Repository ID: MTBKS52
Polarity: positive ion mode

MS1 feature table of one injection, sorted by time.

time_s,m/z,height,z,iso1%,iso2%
907,614.562,4.6e1,-,-,-
907,511.513,4.5e1,-,-,-
907,676.686,4.2e1,-,-,-
907,625.655,2.9e1,-,-,-
908,670.622,3.7e1,-,-,-
908,706.723,2.5e1,-,-,-
908,113.019,1.1e2,-,-,-
908,546.510,6.3e1,-,-,-
908,662.663,6.0e1,-,-,-
908,646.647,5.2e1,-,-,-
908,110.021,4.7e1,-,-,-
909,554.569,8.8e1,-,-,-
909,115.967,6.2e1,-,-,-
909,138.981,4.6e1,-,-,-
909,563.549,4.4e1,-,-,-
909,666.673,3.8e1,-,-,-
909,101.010,3.8e1,-,-,-
909,136.019,1.7e1,-,-,-
910,100.014,7.1e1,-,-,-
910,166.000,5.9e1,-,-,-
910,593.598,4.8e1,-,-,-
910,631.609,3.2e1,-,-,-
910,698.660,1.9e1,-,-,-
910,538.533,1.1e2,-,-,-
910,536.516,1.1e2,-,-,-
910,618.595,7.2e1,-,-,-
910,515.362,5.0e1,-,-,-
910,658.638,4.7e1,-,-,-
911,610.624,6.8e1,-,-,-
911,660.646,5.0e1,-,-,-
911,721.514,4.2e1,-,-,-
911,124.969,1.7e1,-,-,-
911,223.995,1.2e2,-,-,-
911,520.501,8.6e1,-,-,-
911,574.534,7.7e1,-,-,-
911,634.635,7.5e1,-,-,-
911,616.587,6.3e1,-,-,-
911,528.535,4.3e1,-,-,-
911,704.709,2.8e1,-,-,-
911,440.417,2.0e1,-,-,-
912,548.517,1.1e2,-,-,-
912,560.520,8.9e1,-,-,-
912,667.651,1.8e1,-,-,-
912,672.491,1.7e1,-,-,-
912,604.583,9.0e1,-,-,-
912,539.548,5.6e1,-,-,-
912,630.610,5.1e1,-,-,-
912,509.495,4.0e1,-,-,-
912,619.594,3.8e1,-,-,-
912,458.457,1.5e1,-,-,-
913,622.629,8.6e1,-,-,-
913,138.982,4.6e1,-,-,-
913,575.551,4.4e1,-,-,-
913,621.613,4.4e1,-,-,-
913,591.553,3.7e1,-,-,-
913,712.679,2.0e1,-,-,-
913,522.508,1.1e2,-,-,-
913,578.565,1.0e2,-,-,-
913,115.969,7.4e1,-,-,-
913,537.534,5.4e1,-,-,-
914,512.527,7.9e1,-,-,-
914,494.474,7.5e1,-,-,-
914,532.494,7.1e1,1,51,-
914,664.671,4.4e1,-,-,-
914,661.648,3.9e1,-,-,-
914,442.442,2.4e1,-,-,-
914,706.723,2.0e1,-,-,-
914,113.519,2.0e1,-,-,-
914,534.507,1.0e2,-,-,-
914,470.479,3.6e1,-,-,-
914,653.626,2.4e1,-,-,-
914,457.331,2.2e1,-,-,-
915,553.547,5.4e1,-,-,-
915,508.493,1.0e2,-,-,-
915,551.537,5.1e1,-,-,-
915,542.522,4.2e1,-,-,-
915,603.563,3.7e1,-,-,-
915,100.964,2.3e1,-,-,-
916,538.536,1.2e2,-,-,-
916,610.624,6.5e1,-,-,-
916,648.640,6.5e1,-,-,-
916,142.997,5.4e1,-,-,-
916,577.563,5.1e1,-,-,-
916,146.988,3.8e1,-,-,-
916,113.966,2.3e1,-,-,-
916,685.663,1.6e1,-,-,-
916,105.955,1.1e1,-,-,-
916,144.988,6.8e1,-,-,-
916,558.508,5.3e1,-,-,-
916,561.544,5.0e1,-,-,-
916,680.670,3.5e1,-,-,-
916,469.474,1.6e1,-,-,-
916,124.967,1.3e1,-,-,-
917,548.525,1.1e2,-,-,-
917,580.583,1.0e2,-,-,-
917,596.605,8.3e1,-,-,-
917,145.962,6.9e1,-,-,-
917,644.623,5.9e1,-,-,-
917,625.627,3.4e1,-,-,-
917,154.985,2.1e1,-,-,-
